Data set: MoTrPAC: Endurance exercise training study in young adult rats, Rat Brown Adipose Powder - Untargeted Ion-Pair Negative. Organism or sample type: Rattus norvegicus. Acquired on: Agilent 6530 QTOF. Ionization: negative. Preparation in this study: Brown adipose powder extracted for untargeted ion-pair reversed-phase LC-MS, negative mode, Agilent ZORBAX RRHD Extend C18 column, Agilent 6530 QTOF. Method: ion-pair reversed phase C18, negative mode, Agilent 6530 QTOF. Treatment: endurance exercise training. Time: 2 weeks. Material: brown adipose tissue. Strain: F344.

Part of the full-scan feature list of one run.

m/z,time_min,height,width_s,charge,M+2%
435.966,4.04,3.2e3,23,-,-
592.939,4.04,2.4e3,22,-,-
400.981,4.04,2.4e3,9,-,-
656.951,4.04,2.2e3,21,-,-
392.965,4.06,4.7e3,25,-,-
463.014,4.06,2.2e3,17,-,-
680.962,4.06,2.2e3,10,-,-
1062.018,4.07,7.3e3,3,-,-
422.997,4.07,3.3e3,20,-,-
516.955,4.07,3.2e3,23,-,-
119.036,4.07,2.5e3,3,-,-
251.974,4.07,2.4e3,23,-,-
492.947,4.07,2.3e3,26,-,-
412.932,4.07,2.3e3,28,-,-
236.972,4.09,5.2e3,28,-,-
199.851,4.12,2.4e3,20,-,-
267.935,4.14,4.7e3,26,-,-
244.014,4.14,2.4e3,9,-,-
593.953,4.16,2.2e3,22,-,-
124.008,4.17,2.8e3,15,-,-
158.939,4.19,1.2e4,24,-,-
141.017,4.19,7.0e3,26,-,-
130.944,4.19,4.5e3,27,-,-
447.922,4.19,4.0e3,27,-,-
232.870,4.19,3.4e3,25,-,-
394.961,4.19,2.8e3,25,-,-
531.920,4.19,2.2e3,25,-,-
556.970,4.21,3.8e3,23,1,-
368.925,4.21,2.7e3,16,-,-
374.992,4.22,5.1e3,25,-,-
598.958,4.22,2.3e3,24,-,-
576.940,4.22,2.3e3,24,-,-
538.999,4.22,2.3e3,23,-,-
687.913,4.22,2.2e3,18,-,-
316.979,4.26,5.0e3,27,-,-
480.985,4.26,4.8e3,24,-,-
529.924,4.26,4.6e3,24,-,-
429.949,4.26,4.4e3,25,1,40
511.953,4.26,3.9e3,24,-,-
456.995,4.26,3.3e3,22,-,-
449.919,4.26,3.2e3,23,-,-
574.949,4.26,2.7e3,24,-,-
605.910,4.26,2.4e3,26,-,-
455.994,4.26,2.4e3,25,-,-
482.985,4.26,2.2e3,24,-,-
476.965,4.26,2.2e3,21,-,-
347.947,4.29,3.9e3,27,-,-
118.926,4.29,2.8e3,30,-,-
132.030,4.36,1.1e4,6,-,-
303.015,4.36,7.0e3,6,-,-
231.956,4.36,5.7e3,6,-,-
115.921,4.36,3.3e3,5,-,-
386.987,4.36,2.7e3,10,-,-
309.031,4.36,2.3e3,5,-,-
103.920,4.36,2.2e3,9,-,-
342.970,4.36,2.2e3,4,-,-
287.050,4.37,7.5e3,7,-,-
317.980,4.37,5.6e3,7,-,-
436.053,4.37,5.1e3,6,1,-
229.998,4.37,4.6e3,12,-,-
320.988,4.37,3.0e3,6,-,-
244.963,4.37,2.7e3,10,-,-
458.034,4.37,2.4e3,6,-,-
472.998,4.37,2.3e3,6,-,-
200.973,4.39,2.3e3,8,-,-
266.947,4.42,8.7e3,7,-,-
267.941,4.44,3.0e3,6,-,-
166.012,4.46,2.6e3,8,-,-
335.050,4.47,5.3e3,7,-,-
342.984,4.47,2.8e3,7,-,-
197.032,4.49,7.8e3,10,-,-
165.006,4.51,1.0e4,10,-,-
341.000,4.52,2.7e3,12,-,-
423.002,4.54,2.6e3,12,-,-
381.009,4.56,3.9e3,16,-,-
365.136,4.56,3.6e3,8,-,-
429.950,4.57,4.6e3,17,-,-
480.985,4.57,3.0e3,36,-,-
374.993,4.59,4.9e3,18,1,-
474.968,4.59,4.6e3,17,-,-
511.952,4.59,4.0e3,14,-,-
434.952,4.61,3.1e3,15,-,-
413.984,4.61,2.3e3,32,-,-
455.996,4.62,2.7e3,33,-,-
236.972,4.64,5.2e3,21,-,-
398.982,4.64,4.3e3,19,-,-
556.971,4.64,3.5e3,15,-,-
492.950,4.64,2.5e3,17,-,-
498.983,4.64,2.5e3,13,-,-
531.919,4.64,2.2e3,18,-,-
456.996,4.66,2.7e3,30,-,-
574.946,4.66,2.5e3,32,-,-
373.991,4.67,2.2e3,19,-,-
580.023,4.69,2.2e3,12,1,-
404.065,4.71,6.8e3,10,1,-
173.962,4.71,3.4e3,8,-,-
486.067,4.71,3.1e3,12,-,-
685.083,4.71,2.3e3,6,-,-
379.976,4.71,2.2e3,11,-,-
351.133,4.72,1.1e4,6,1,-
322.061,4.72,1.1e4,9,1,-
337.026,4.72,1.0e4,8,1,-
442.083,4.72,9.7e3,6,1,-
246.075,4.72,7.5e3,9,1,-
340.034,4.72,5.9e3,9,1,39
527.095,4.72,4.0e3,7,1,47
532.177,4.72,4.0e3,5,-,-
451.114,4.72,3.3e3,5,-,-
360.163,4.72,3.2e3,5,-,-
503.006,4.72,3.0e3,7,-,-
173.102,4.72,2.9e3,6,-,-
498.024,4.72,2.9e3,9,-,-
346.056,4.72,2.7e3,11,-,-
447.087,4.72,2.7e3,7,-,-
485.034,4.72,2.7e3,7,-,-
609.099,4.72,2.6e3,6,-,-
562.051,4.72,2.5e3,6,-,-
470.975,4.72,2.3e3,10,-,-
495.016,4.72,2.2e3,10,-,-
427.119,4.74,6.7e3,7,1,-
500.002,4.74,6.2e3,5,-,-
445.092,4.74,4.9e3,6,-,-
509.122,4.74,4.8e3,8,1,-
372.992,4.74,4.0e3,9,-,-
419.030,4.74,3.8e3,9,-,-
394.944,4.74,3.6e3,4,-,-
504.039,4.74,3.4e3,11,-,-
328.078,4.74,3.3e3,8,-,-
614.181,4.74,3.1e3,5,-,-
103.921,4.74,2.8e3,11,-,-
524.086,4.74,2.8e3,6,-,-
585.010,4.74,2.7e3,5,-,-
582.014,4.74,2.7e3,10,-,-
433.135,4.74,2.6e3,6,-,-
454.998,4.74,2.5e3,10,-,-
255.105,4.74,2.4e3,6,-,-
303.989,4.74,2.3e3,7,-,-
550.149,4.74,2.3e3,5,-,-
512.982,4.74,2.3e3,11,-,-
334.919,4.74,2.2e3,8,-,-
422.037,4.76,5.1e3,11,-,-
124.008,4.76,3.9e3,8,-,-
280.012,4.77,3.0e3,10,-,-
337.928,4.77,2.9e3,10,-,-
619.001,4.77,2.2e3,7,-,-
394.951,4.79,2.9e3,7,-,-
318.976,4.86,2.2e3,53,-,-
159.940,4.87,2.4e3,33,-,-
199.852,4.87,2.2e3,52,-,-
498.984,4.89,2.9e3,36,-,-
574.952,4.89,2.2e3,17,-,-
494.936,4.91,2.3e3,15,-,-
529.925,4.94,4.8e3,48,-,-
492.943,4.96,2.7e3,21,-,-
576.940,4.96,2.4e3,38,-,-
347.947,4.97,4.8e3,55,-,-
392.965,4.99,4.2e3,43,-,-
516.956,4.99,2.7e3,40,-,-
412.934,4.99,2.6e3,39,-,-
368.923,4.99,2.3e3,34,-,-
476.962,4.99,2.2e3,38,-,-
627.018,5.01,3.0e3,13,1,-
657.947,5.01,2.3e3,16,-,-
975.207,5.02,9.4e3,8,1,15
645.090,5.02,5.7e3,10,1,-
997.188,5.02,4.7e3,8,1,-
660.054,5.02,4.2e3,11,-,-
585.073,5.02,2.6e3,8,-,-
383.114,5.04,6.3e3,7,1,-
286.061,5.04,2.4e3,10,-,-
603.041,5.05,3.7e3,11,-,-
316.979,5.10,4.5e3,46,-,-
299.007,5.14,5.4e3,51,-,-
416.980,5.14,2.9e3,38,-,-
455.994,5.15,3.2e3,46,-,-
525.005,5.20,3.8e3,8,-,-
517.141,5.20,2.7e3,7,-,-
415.980,5.20,2.2e3,53,-,-
463.026,5.22,3.1e3,6,-,-
574.946,5.22,2.2e3,18,-,-
340.995,5.24,2.7e3,32,-,-
118.925,5.25,4.7e3,47,-,-
331.982,5.25,2.6e3,32,-,-
605.910,5.25,2.5e3,43,-,-
422.997,5.29,2.5e3,39,-,-
267.935,5.30,7.0e3,51,-,-
435.965,5.30,3.3e3,47,-,-
410.940,5.30,2.9e3,40,-,-
234.976,5.32,1.1e4,75,1,-
549.038,5.32,3.7e3,9,-,-
891.114,5.34,1.0e4,7,1,16
544.980,5.34,1.0e4,8,1,17
365.920,5.34,8.3e3,55,-,-
543.021,5.34,6.7e3,9,1,-
557.986,5.34,5.0e3,9,1,-
579.970,5.34,3.8e3,9,-,-
625.026,5.34,2.8e3,8,-,-
593.950,5.34,2.5e3,24,-,-
944.026,5.34,2.2e3,7,-,-
560.994,5.35,3.9e3,8,-,-
